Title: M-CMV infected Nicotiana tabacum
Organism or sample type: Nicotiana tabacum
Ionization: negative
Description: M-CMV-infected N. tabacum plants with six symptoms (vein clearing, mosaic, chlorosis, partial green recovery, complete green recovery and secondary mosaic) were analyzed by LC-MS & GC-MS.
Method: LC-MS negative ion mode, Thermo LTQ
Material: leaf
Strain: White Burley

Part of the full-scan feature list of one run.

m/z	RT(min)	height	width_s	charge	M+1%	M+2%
835.0	0.65	3.5e3	5	-	-	-
540.7	0.65	3.5e3	3	-	-	-
874.5	0.65	3.4e3	6	-	-	-
462.8	0.65	3.4e3	3	-	-	-
711.0	0.65	3.4e3	6	-	-	-
648.0	0.65	3.3e3	3	-	-	-
628.0	0.65	3.1e3	5	-	-	-
866.6	0.65	2.9e3	5	-	-	-
950.7	0.65	2.8e3	4	-	-	-
884.5	0.65	2.2e3	2	-	-	-
753.2	0.66	5.7e3	2	-	-	-
565.9	0.66	5.7e3	4	-	-	-
346.1	0.66	5.4e3	5	-	-	-
767.0	0.66	4.9e3	5	-	-	-
837.8	0.66	4.8e3	2	-	-	-
769.8	0.66	4.7e3	4	-	-	-
547.7	0.66	4.6e3	3	-	-	-
925.2	0.66	4.2e3	4	-	-	-
804.8	0.66	3.9e3	5	-	-	-
826.0	0.66	3.8e3	3	-	-	-
785.1	0.66	3.8e3	2	-	-	-
757.6	0.66	3.8e3	2	-	-	-
697.2	0.66	3.6e3	5	-	-	-
944.5	0.66	3.4e3	3	-	-	-
747.1	0.66	3.2e3	5	-	-	-
713.6	0.66	3.1e3	4	-	-	-
445.9	0.66	3.1e3	5	-	-	-
646.7	0.66	3.0e3	4	-	-	-
796.9	0.66	2.9e3	4	-	-	-
857.9	0.66	2.7e3	5	-	-	-
650.8	0.66	5.5e3	2	-	-	-
218.0	0.66	5.2e3	5	-	-	-
80.3	0.66	5.2e3	3	-	-	-
471.0	0.66	4.6e3	4	-	-	-
792.6	0.66	3.9e3	3	-	-	-
654.9	0.66	3.9e3	6	-	-	-
695.6	0.66	3.9e3	5	-	-	-
972.6	0.66	3.7e3	2	-	-	-
612.0	0.66	3.6e3	4	-	-	-
574.0	0.66	3.4e3	7	-	-	-
536.1	0.66	3.2e3	5	-	-	-
759.6	0.66	3.1e3	4	-	-	-
474.1	0.66	3.1e3	4	-	-	-
565.0	0.66	3.0e3	6	-	-	-
856.9	0.66	2.8e3	5	-	-	-
760.7	0.66	2.8e3	3	-	-	-
777.4	0.66	2.7e3	2	-	-	-
470.0	0.67	5.7e3	5	-	-	-
447.0	0.67	5.4e3	6	-	-	-
322.0	0.67	5.2e3	6	-	-	-
392.0	0.67	4.5e3	3	-	-	-
541.2	0.67	4.5e3	3	-	-	-
349.1	0.67	4.4e3	4	-	-	-
532.9	0.67	4.4e3	3	-	-	-
554.0	0.67	4.1e3	4	-	-	-
596.0	0.67	4.0e3	3	-	-	-
473.2	0.67	3.8e3	3	-	-	-
587.9	0.67	3.7e3	5	-	-	-
913.2	0.67	3.4e3	3	-	-	-
302.1	0.67	3.4e3	4	-	-	-
956.7	0.67	3.1e3	3	-	-	-
802.8	0.67	3.0e3	3	-	-	-
594.1	0.67	3.0e3	4	-	-	-
812.2	0.67	3.0e3	3	-	-	-
379.0	0.68	5.9e3	8	-	-	-
377.1	0.68	5.2e3	2	-	-	-
329.1	0.68	5.2e3	2	-	-	-
356.0	0.68	5.2e3	2	-	-	-
319.9	0.68	4.8e3	6	-	-	-
358.2	0.68	3.7e3	4	-	-	-
581.2	0.68	3.4e3	3	-	-	-
861.8	0.68	3.4e3	4	-	-	-
683.1	0.68	3.2e3	3	-	-	-
551.1	0.68	3.1e3	5	-	-	-
720.2	0.68	3.0e3	3	-	-	-
271.0	0.68	2.6e3	8	-	-	-
500.1	0.68	2.4e3	7	-	-	-
516.1	0.68	1.9e3	7	-	-	-
435.1	0.68	5.3e3	6	-	-	-
298.2	0.68	5.3e3	2	-	-	-
348.2	0.68	5.3e3	3	-	-	-
85.0	0.68	4.8e3	2	-	-	-
428.0	0.68	3.7e3	4	-	-	-
382.0	0.68	3.5e3	3	-	-	-
629.1	0.68	3.4e3	3	-	-	-
803.8	0.68	3.1e3	4	-	-	-
273.1	0.68	2.9e3	2	-	-	-
589.1	0.68	2.9e3	3	-	-	-
456.0	0.68	2.7e3	3	-	-	-
139.1	0.68	2.5e3	15	-	-	-
496.9	0.68	2.0e3	3	-	-	-
476.2	0.69	5.4e3	1	-	-	-
498.2	0.69	4.6e3	2	-	-	-
469.1	0.69	4.3e3	2	-	-	-
350.1	0.69	4.3e3	2	-	-	-
514.1	0.69	4.0e3	4	-	-	-
491.1	0.69	3.6e3	2	-	-	-
576.1	0.69	3.3e3	3	-	-	-
240.1	0.69	3.2e3	4	-	-	-
351.0	0.69	2.6e3	6	-	-	-
